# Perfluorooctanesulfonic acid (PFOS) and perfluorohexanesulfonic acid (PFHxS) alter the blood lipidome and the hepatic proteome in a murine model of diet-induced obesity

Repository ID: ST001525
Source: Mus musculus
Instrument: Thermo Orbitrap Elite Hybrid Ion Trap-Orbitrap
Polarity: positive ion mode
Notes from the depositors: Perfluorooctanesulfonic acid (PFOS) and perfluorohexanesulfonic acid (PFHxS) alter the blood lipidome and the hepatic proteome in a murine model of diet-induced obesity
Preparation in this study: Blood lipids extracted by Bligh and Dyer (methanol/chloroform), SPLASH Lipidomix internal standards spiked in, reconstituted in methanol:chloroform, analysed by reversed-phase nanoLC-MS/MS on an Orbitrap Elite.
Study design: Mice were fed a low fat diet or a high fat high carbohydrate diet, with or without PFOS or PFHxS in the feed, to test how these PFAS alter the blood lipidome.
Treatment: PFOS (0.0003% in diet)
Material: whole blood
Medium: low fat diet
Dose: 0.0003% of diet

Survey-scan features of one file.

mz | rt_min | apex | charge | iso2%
387.199 | 28.40 | 1.3e3 | - | -
476.003 | 28.42 | 7.7e2 | - | -
489.071 | 28.45 | 1.1e3 | - | -
407.204 | 28.45 | 9.3e2 | - | -
559.131 | 28.47 | 4.4e3 | - | -
554.176 | 28.47 | 2.7e3 | 1 | 29
487.109 | 28.47 | 1.7e3 | - | -
850.251 | 28.47 | 1.3e3 | - | -
533.191 | 28.47 | 1.2e3 | 1 | -
1037.270 | 28.47 | 1.2e3 | - | -
469.329 | 28.47 | 1.1e3 | - | -
633.150 | 28.47 | 8.0e2 | - | -
1147.327 | 28.47 | 7.2e2 | - | -
629.193 | 28.47 | 7.1e2 | 1 | -
1074.307 | 28.47 | 7.0e2 | - | -
412.092 | 28.50 | 2.0e3 | - | -
596.154 | 28.50 | 1.8e3 | - | -
655.122 | 28.50 | 8.0e2 | - | -
413.090 | 28.52 | 1.7e3 | - | -
628.195 | 28.52 | 8.5e2 | - | -
356.073 | 28.54 | 2.5e3 | 1 | -
487.092 | 28.54 | 2.2e3 | 1 | 31
523.132 | 28.54 | 1.7e3 | - | -
459.172 | 28.54 | 9.9e2 | - | -
401.984 | 28.54 | 7.9e2 | - | -
410.178 | 28.54 | 7.4e2 | - | -
375.095 | 28.57 | 7.4e2 | - | -
454.867 | 28.59 | 2.8e3 | - | -
450.873 | 28.59 | 1.7e3 | - | -
561.111 | 28.59 | 1.3e3 | - | -
760.219 | 28.59 | 1.2e3 | - | -
471.096 | 28.59 | 8.3e2 | - | -
483.076 | 28.59 | 6.9e2 | - | -
1110.787 | 28.59 | 6.9e2 | - | -
430.888 | 28.69 | 1.0e4 | 1 | 91
428.891 | 28.69 | 5.1e3 | - | -
434.882 | 28.69 | 3.1e3 | - | -
452.870 | 28.69 | 3.0e3 | - | -
456.864 | 28.69 | 9.1e2 | - | -
360.032 | 28.80 | 7.4e2 | - | -
832.241 | 28.82 | 7.2e2 | - | -
431.225 | 28.97 | 1.4e3 | - | -
535.035 | 29.19 | 1.2e3 | - | -
665.164 | 29.21 | 7.2e2 | - | -
433.160 | 29.24 | 7.4e2 | - | -
393.298 | 29.26 | 8.5e3 | 1 | -
454.867 | 29.26 | 1.6e3 | - | -
431.891 | 29.26 | 8.3e2 | - | -
393.225 | 29.31 | 1.7e3 | - | -
493.277 | 29.31 | 1.3e3 | - | -
431.092 | 29.34 | 1.5e3 | - | -
475.251 | 29.36 | 1.1e3 | - | -
493.030 | 29.36 | 9.0e2 | - | -
596.132 | 29.38 | 1.4e3 | - | -
507.101 | 29.43 | 1.4e3 | - | -
584.276 | 29.46 | 2.5e3 | 1 | -
606.257 | 29.46 | 1.4e3 | 1 | -
418.280 | 29.50 | 8.6e2 | - | -
409.220 | 29.52 | 7.1e2 | - | -
356.073 | 29.57 | 2.1e3 | - | -
564.140 | 29.59 | 4.4e3 | 1 | -
522.114 | 29.59 | 8.5e2 | - | -
464.150 | 29.59 | 7.5e2 | - | -
477.282 | 29.59 | 7.0e2 | - | -
519.277 | 29.72 | 1.1e3 | - | -
514.322 | 29.72 | 6.9e2 | - | -
597.132 | 29.78 | 6.9e2 | - | -
356.103 | 29.81 | 1.6e3 | - | -
436.879 | 29.91 | 9.8e2 | 3 | -
432.885 | 29.94 | 6.0e3 | 1 | -
454.867 | 29.94 | 1.8e3 | - | -
456.864 | 29.94 | 8.9e2 | - | -
373.220 | 29.94 | 7.0e2 | - | -
664.161 | 29.96 | 2.2e3 | 1 | -
441.072 | 29.96 | 7.8e2 | - | -
558.348 | 30.02 | 1.1e3 | - | -
563.304 | 30.07 | 7.6e2 | - | -
430.888 | 30.21 | 1.0e4 | - | -
432.885 | 30.21 | 8.8e3 | - | -
428.891 | 30.21 | 4.2e3 | - | -
434.882 | 30.21 | 3.7e3 | - | -
456.864 | 30.21 | 9.1e2 | - | -
414.061 | 30.21 | 9.0e2 | - | -
602.375 | 30.32 | 8.1e2 | - | -
399.178 | 30.37 | 9.9e2 | - | -
423.199 | 30.40 | 7.7e2 | - | -
356.073 | 30.54 | 2.2e3 | - | -
1187.308 | 30.54 | 7.7e2 | - | -
646.401 | 30.62 | 9.1e2 | - | -
431.891 | 30.62 | 8.2e2 | - | -
447.293 | 30.64 | 3.2e3 | 1 | -
452.870 | 30.64 | 2.1e3 | - | -
454.867 | 30.64 | 1.7e3 | - | -
450.873 | 30.64 | 1.1e3 | - | -
464.150 | 30.64 | 7.6e2 | - | -
659.235 | 30.64 | 7.3e2 | - | -
442.337 | 30.68 | 8.7e2 | - | -
425.311 | 30.71 | 1.0e3 | - | -
688.198 | 30.71 | 8.4e2 | - | -
761.220 | 30.71 | 7.0e2 | - | -
693.240 | 30.75 | 7.0e2 | - | -
491.262 | 30.79 | 1.0e3 | - | -
359.064 | 30.79 | 7.7e2 | - | -
413.096 | 30.84 | 1.6e3 | - | -
690.427 | 30.84 | 8.5e2 | - | -
690.159 | 30.87 | 6.9e2 | - | -
751.439 | 30.89 | 9.9e2 | - | -
373.220 | 30.92 | 2.0e3 | - | -
759.222 | 30.92 | 1.7e3 | - | -
381.188 | 30.99 | 1.1e3 | - | -
743.193 | 30.99 | 9.1e2 | - | -
353.157 | 30.99 | 7.1e2 | - | -
430.888 | 31.05 | 1.3e4 | 1 | 82
428.891 | 31.05 | 5.8e3 | - | -
434.882 | 31.05 | 4.5e3 | - | -
452.870 | 31.05 | 2.8e3 | - | -
454.867 | 31.05 | 2.0e3 | - | -
450.873 | 31.05 | 1.3e3 | - | -
441.072 | 31.07 | 8.3e3 | - | -
833.241 | 31.07 | 7.3e2 | - | -
481.064 | 31.10 | 5.8e3 | 1 | -
459.083 | 31.10 | 3.8e3 | 1 | -
476.109 | 31.10 | 1.8e3 | 1 | -
442.075 | 31.15 | 2.1e3 | - | -
430.888 | 31.39 | 1.4e4 | 1 | 77
428.891 | 31.39 | 6.8e3 | - | -
434.882 | 31.39 | 4.3e3 | - | -
452.870 | 31.39 | 3.6e3 | - | -
454.867 | 31.39 | 3.2e3 | - | -
456.864 | 31.39 | 1.6e3 | - | -
627.245 | 31.39 | 7.4e2 | - | -
645.255 | 31.43 | 1.0e3 | - | -
1037.271 | 31.43 | 8.3e2 | - | -
445.277 | 31.43 | 7.9e2 | - | -
414.061 | 31.49 | 9.1e3 | 1 | -
432.072 | 31.49 | 1.5e3 | - | -
376.202 | 31.52 | 9.9e2 | - | -
449.097 | 31.52 | 8.0e2 | - | -
454.053 | 31.55 | 2.3e3 | 1 | -
369.142 | 31.58 | 8.3e2 | - | -
761.219 | 31.58 | 7.0e2 | - | -
356.280 | 31.61 | 7.5e2 | - | -
389.251 | 31.64 | 1.1e3 | - | -
550.217 | 31.74 | 1.5e3 | - | -
483.076 | 31.74 | 7.1e2 | - | -
601.189 | 31.76 | 2.5e3 | 1 | -
471.307 | 31.76 | 1.4e3 | - | -
377.230 | 31.83 | 1.5e3 | - | -
832.241 | 31.83 | 1.1e3 | - | -
471.183 | 31.85 | 1.3e3 | - | -
387.098 | 31.85 | 1.1e3 | - | -
597.152 | 31.85 | 7.7e2 | - | -
615.139 | 31.87 | 3.1e3 | - | -
815.214 | 31.87 | 1.2e3 | - | -
684.203 | 31.90 | 1.0e4 | 1 | -
758.222 | 31.90 | 2.6e3 | - | -
607.210 | 31.90 | 1.2e3 | - | -
493.030 | 31.92 | 1.2e3 | - | -
561.127 | 32.03 | 3.0e3 | - | -
601.088 | 32.03 | 1.2e3 | - | -
1037.270 | 32.03 | 1.2e3 | 1 | 89
459.172 | 32.03 | 9.6e2 | - | -
557.095 | 32.03 | 8.8e2 | - | -
1186.310 | 32.03 | 8.4e2 | 1 | -
442.301 | 32.03 | 8.0e2 | - | -
499.251 | 32.03 | 7.4e2 | - | -
505.123 | 32.07 | 8.8e2 | - | -
469.106 | 32.07 | 7.9e2 | - | -
655.122 | 32.07 | 7.0e2 | - | -
449.120 | 32.11 | 7.9e2 | - | -
664.198 | 32.14 | 2.6e3 | 1 | -
356.279 | 32.20 | 7.6e2 | - | -
419.030 | 32.20 | 7.2e2 | - | -
614.178 | 32.24 | 1.7e3 | - | -
714.428 | 32.24 | 7.1e2 | - | -
816.215 | 32.27 | 7.9e2 | 1 | -
356.073 | 32.29 | 2.4e3 | - | -
430.888 | 32.33 | 1.2e4 | 1 | 78
428.891 | 32.33 | 5.3e3 | - | -
434.882 | 32.33 | 4.2e3 | - | -
452.870 | 32.33 | 2.4e3 | - | -
454.867 | 32.33 | 2.1e3 | - | -
450.873 | 32.33 | 1.4e3 | - | -
436.879 | 32.33 | 1.0e3 | - | -
645.255 | 32.39 | 8.0e2 | - | -
494.192 | 32.41 | 1.7e3 | - | -
698.255 | 32.44 | 8.3e2 | - | -
383.168 | 32.44 | 7.0e2 | - | -
417.040 | 32.44 | 7.0e2 | - | -
431.092 | 32.54 | 2.3e3 | - | -
674.432 | 32.56 | 9.2e2 | - | -
643.888 | 32.56 | 8.0e2 | - | -
399.163 | 32.56 | 7.8e2 | - | -
441.210 | 32.60 | 1.4e3 | - | -
1038.271 | 32.60 | 9.0e2 | - | -
758.454 | 32.60 | 7.6e2 | - | -
587.327 | 32.62 | 7.0e2 | - | -
617.179 | 32.65 | 1.2e3 | - | -
579.122 | 32.67 | 2.7e3 | - | -
616.139 | 32.67 | 1.6e3 | - | -
